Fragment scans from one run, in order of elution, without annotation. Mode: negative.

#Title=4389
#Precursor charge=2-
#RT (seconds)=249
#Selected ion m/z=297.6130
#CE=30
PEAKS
96.9599   77
297.6161   1000
496.2709   23
497.2751   63
498.2782   19

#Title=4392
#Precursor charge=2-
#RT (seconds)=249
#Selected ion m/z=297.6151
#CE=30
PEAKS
96.9599   75
297.6162   1000
496.2740   22
497.2749   55
498.2754   19

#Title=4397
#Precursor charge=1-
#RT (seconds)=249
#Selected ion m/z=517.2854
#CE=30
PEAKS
516.2849   191
517.0801   6
517.2849   1000
517.4886   7

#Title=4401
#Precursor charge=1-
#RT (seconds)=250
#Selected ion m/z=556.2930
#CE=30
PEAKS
496.2718   9
556.2924   1000

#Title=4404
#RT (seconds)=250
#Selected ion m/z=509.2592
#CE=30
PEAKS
96.9598   12
296.1107   30
296.6862   22
296.7039   25
297.1176   1000
298.1167   19
464.3012   22
465.3045   18
496.2696   13
509.2543   57

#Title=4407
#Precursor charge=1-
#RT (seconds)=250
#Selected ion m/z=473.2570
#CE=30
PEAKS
52.5850   41
473.2564   1000

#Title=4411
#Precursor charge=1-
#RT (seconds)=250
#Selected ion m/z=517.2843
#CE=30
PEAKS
297.1180   5
455.2794   10
517.2847   1000

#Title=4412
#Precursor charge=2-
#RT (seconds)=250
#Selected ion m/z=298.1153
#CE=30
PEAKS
96.9600   94
98.9557   40
298.1169   1000
496.2731   48
497.2773   21
498.2751   92

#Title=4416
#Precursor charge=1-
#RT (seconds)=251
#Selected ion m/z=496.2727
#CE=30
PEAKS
496.0801   7
496.1188   5
496.2716   1000
496.4630   6

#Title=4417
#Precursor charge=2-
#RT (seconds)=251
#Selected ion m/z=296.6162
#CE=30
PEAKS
96.9599   278
296.6162   624
298.1167   1000
496.2723   95
497.2747   250
498.2782   62

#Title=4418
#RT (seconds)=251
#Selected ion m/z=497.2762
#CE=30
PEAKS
55.1424   14
55.2539   41
55.3663   78
497.2750   1000

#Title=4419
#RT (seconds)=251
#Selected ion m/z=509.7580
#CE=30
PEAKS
96.9595   14
297.1177   1000
298.1170   86

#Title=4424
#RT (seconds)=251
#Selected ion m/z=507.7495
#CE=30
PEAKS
80.9651   37
96.9598   104
113.0242   50
132.0300   33
152.9952   60
279.2322   266
296.1102   739
296.6866   71
296.7037   92
297.1177   1000
331.1901   87
464.3004   303
494.2523   31
496.2705   44

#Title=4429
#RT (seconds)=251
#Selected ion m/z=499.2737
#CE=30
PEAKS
498.2880   175
499.0964   7
499.2896   1000
499.4442   6
499.4824   7

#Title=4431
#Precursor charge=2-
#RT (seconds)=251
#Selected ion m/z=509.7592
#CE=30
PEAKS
296.6161   1000
297.1177   933
297.6164   474
298.1176   77

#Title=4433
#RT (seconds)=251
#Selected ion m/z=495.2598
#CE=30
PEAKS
54.9184   6
55.0298   43
495.2585   1000

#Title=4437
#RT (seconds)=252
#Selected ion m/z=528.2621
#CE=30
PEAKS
527.2758   27
528.0486   5
528.2611   1000
528.4708   7

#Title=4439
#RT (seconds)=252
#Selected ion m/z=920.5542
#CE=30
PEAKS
405.1589   12
494.2570   33
495.2590   49
496.2721   861
497.2756   63
498.2878   1000
499.2912   64
512.2682   33
514.2822   64
515.2858   14

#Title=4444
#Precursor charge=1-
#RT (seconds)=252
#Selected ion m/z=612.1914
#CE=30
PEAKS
68.0228   31
96.9598   24
112.9545   30
114.9334   24
116.9284   130
164.8950   68
498.2858   22
510.2523   187
512.2667   28
514.2831   472
566.1945   18
576.1761   83
594.1848   156
612.1948   1000

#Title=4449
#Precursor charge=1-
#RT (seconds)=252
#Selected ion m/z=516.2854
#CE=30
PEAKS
57.4775   235
57.5885   1000
73.0918   20
129.5758   36
240.2935   23
296.6155   30

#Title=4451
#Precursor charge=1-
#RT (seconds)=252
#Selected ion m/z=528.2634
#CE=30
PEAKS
527.2732   25
528.0503   6
528.2614   1000
528.4723   7

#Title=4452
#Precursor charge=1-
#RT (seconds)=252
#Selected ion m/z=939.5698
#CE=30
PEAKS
514.2828   1000
515.2861   577
516.2848   53

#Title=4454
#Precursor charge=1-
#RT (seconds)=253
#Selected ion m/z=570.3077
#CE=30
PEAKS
124.0071   77
570.3088   1000

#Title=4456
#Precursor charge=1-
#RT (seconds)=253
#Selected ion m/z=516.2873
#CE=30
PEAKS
515.2864   193
516.0816   6
516.1221   6
516.2838   1000
516.4876   7

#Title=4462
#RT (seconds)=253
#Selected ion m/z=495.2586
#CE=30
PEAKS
54.9184   8
55.0299   42
495.2596   1000

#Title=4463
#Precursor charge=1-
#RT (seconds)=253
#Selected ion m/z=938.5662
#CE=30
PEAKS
514.2823   1000
515.2860   115
516.2843   40

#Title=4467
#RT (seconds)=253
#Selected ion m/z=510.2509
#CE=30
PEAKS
297.1181   15
298.1179   5
510.2512   1000

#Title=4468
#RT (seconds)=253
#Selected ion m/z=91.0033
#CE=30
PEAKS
44.9981   1000

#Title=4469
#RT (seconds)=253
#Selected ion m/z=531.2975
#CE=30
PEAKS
59.0343   33
122.9755   92
123.9791   7
513.2643   11
531.2951   1000

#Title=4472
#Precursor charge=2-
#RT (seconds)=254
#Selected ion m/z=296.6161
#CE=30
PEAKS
96.9600   303
296.6163   696
298.1169   1000
496.2721   114
497.2753   238
498.2762   89

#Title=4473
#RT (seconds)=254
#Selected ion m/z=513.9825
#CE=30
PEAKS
513.2720   11
514.0801   7
514.2825   1000
514.4432   7

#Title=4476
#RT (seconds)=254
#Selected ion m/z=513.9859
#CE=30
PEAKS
513.2706   9
514.0805   6
514.1259   5
514.2825   1000
514.4438   5
514.4841   8

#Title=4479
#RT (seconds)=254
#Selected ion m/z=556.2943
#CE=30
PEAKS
496.2723   23
514.2790   9
515.2852   10
516.2819   6
517.2900   6
556.3008   1000

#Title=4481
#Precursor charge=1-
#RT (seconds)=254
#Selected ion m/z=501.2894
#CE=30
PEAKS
500.2902   423
501.0953   6
501.2901   1000
501.4828   7

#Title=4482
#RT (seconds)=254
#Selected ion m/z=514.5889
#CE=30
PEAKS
514.0793   7
514.2822   1000
514.4432   7
514.4821   8

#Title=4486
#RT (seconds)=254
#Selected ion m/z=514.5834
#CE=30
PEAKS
514.0804   7
514.1259   5
514.2822   1000
514.4428   7
514.4829   8

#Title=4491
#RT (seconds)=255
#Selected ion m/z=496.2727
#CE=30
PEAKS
55.1423   42
496.2715   1000

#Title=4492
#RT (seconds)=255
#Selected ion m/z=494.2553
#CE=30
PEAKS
54.9146   5
54.9183   43
494.2555   1000

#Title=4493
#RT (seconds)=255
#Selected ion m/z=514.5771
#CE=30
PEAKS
514.0797   7
514.2823   1000
514.4429   7
514.4835   8

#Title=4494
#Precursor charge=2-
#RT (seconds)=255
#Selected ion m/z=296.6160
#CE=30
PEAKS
96.9599   297
296.6163   571
298.1169   1000
298.6172   61
496.2723   83
497.2754   304
498.2744   90

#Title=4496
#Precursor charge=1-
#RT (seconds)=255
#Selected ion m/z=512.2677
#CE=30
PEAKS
56.9196   43
512.2668   1000

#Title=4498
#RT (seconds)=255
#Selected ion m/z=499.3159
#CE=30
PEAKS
498.2880   184
499.0969   7
499.2905   1000
499.4828   7

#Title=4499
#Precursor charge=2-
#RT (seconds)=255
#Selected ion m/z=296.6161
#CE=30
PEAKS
96.9599   308
296.6161   517
298.1170   1000
298.6153   43
496.2747   82
497.2762   253
498.2763   65

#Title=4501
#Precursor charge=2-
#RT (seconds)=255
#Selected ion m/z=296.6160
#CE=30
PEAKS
96.9599   338
296.6162   841
298.1168   1000
496.2710   109
497.2751   271
498.2711   59

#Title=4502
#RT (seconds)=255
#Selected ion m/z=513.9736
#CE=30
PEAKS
57.1436   1000

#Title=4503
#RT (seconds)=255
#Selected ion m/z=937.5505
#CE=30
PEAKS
512.2678   42
513.2712   31
514.2827   1000
515.2864   133
516.2842   11

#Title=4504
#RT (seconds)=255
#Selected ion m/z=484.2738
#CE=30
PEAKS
53.9144   7
96.9598   17
484.2732   1000

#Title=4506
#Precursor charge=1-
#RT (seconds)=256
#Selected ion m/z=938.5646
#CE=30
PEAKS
514.2826   1000
515.2858   547
516.2844   40

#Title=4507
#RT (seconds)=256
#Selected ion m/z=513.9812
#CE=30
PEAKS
513.2744   6
514.0812   7
514.2825   1000
514.4424   7

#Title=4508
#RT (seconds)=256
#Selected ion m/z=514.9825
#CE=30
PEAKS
514.0797   7
514.2825   1000
514.4821   7
515.2864   244

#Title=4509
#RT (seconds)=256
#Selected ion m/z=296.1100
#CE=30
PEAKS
79.9568   22
96.9599   1000
139.1220   22
224.0276   21
252.9543   20
281.3189   28
289.2699   20
296.1106   357

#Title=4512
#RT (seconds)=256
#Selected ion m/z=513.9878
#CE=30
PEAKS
513.2737   5
514.0800   7
514.2825   1000
514.4434   6
514.4822   7

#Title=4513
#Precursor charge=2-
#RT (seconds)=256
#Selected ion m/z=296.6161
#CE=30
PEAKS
96.9599   320
98.9559   45
296.6163   581
298.1168   1000
496.2721   108
497.2757   251
498.2737   78

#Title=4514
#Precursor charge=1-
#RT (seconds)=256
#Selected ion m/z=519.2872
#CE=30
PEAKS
57.5887   11
57.6999   34
519.2885   1000

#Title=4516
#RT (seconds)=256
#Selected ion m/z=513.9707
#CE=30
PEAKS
57.1436   1000

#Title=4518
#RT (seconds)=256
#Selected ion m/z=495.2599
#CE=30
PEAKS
54.9185   6
55.0299   41
495.2597   1000

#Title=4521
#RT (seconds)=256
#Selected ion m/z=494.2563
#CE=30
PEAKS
54.9147   6
54.9184   43
494.2560   1000

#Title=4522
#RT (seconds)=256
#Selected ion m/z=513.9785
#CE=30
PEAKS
57.1436   1000

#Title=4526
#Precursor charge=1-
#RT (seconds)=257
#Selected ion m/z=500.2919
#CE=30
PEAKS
55.5890   30
55.7000   90
296.6161   59
297.1176   15
500.2904   1000

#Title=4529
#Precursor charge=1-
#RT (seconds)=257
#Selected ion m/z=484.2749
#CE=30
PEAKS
53.9110   78
53.9145   486
53.9207   224
54.0255   35
62.0296   30
90.9121   27
96.9598   149
356.9537   31
439.2679   57
473.6868   29
484.2733   1000

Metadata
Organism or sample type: Mus musculus
Acquired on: Thermo Orbitrap Exploris 120
Study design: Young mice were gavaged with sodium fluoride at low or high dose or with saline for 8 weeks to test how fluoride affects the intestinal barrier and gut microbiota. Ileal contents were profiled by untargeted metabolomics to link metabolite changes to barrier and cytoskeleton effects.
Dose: 24 mg/kg
Time: 8 weeks
Extract: 80% methanol-water
Treatment: sodium fluoride (gavage)
Strain: C57BL/6J
Material: ileal contents
Project: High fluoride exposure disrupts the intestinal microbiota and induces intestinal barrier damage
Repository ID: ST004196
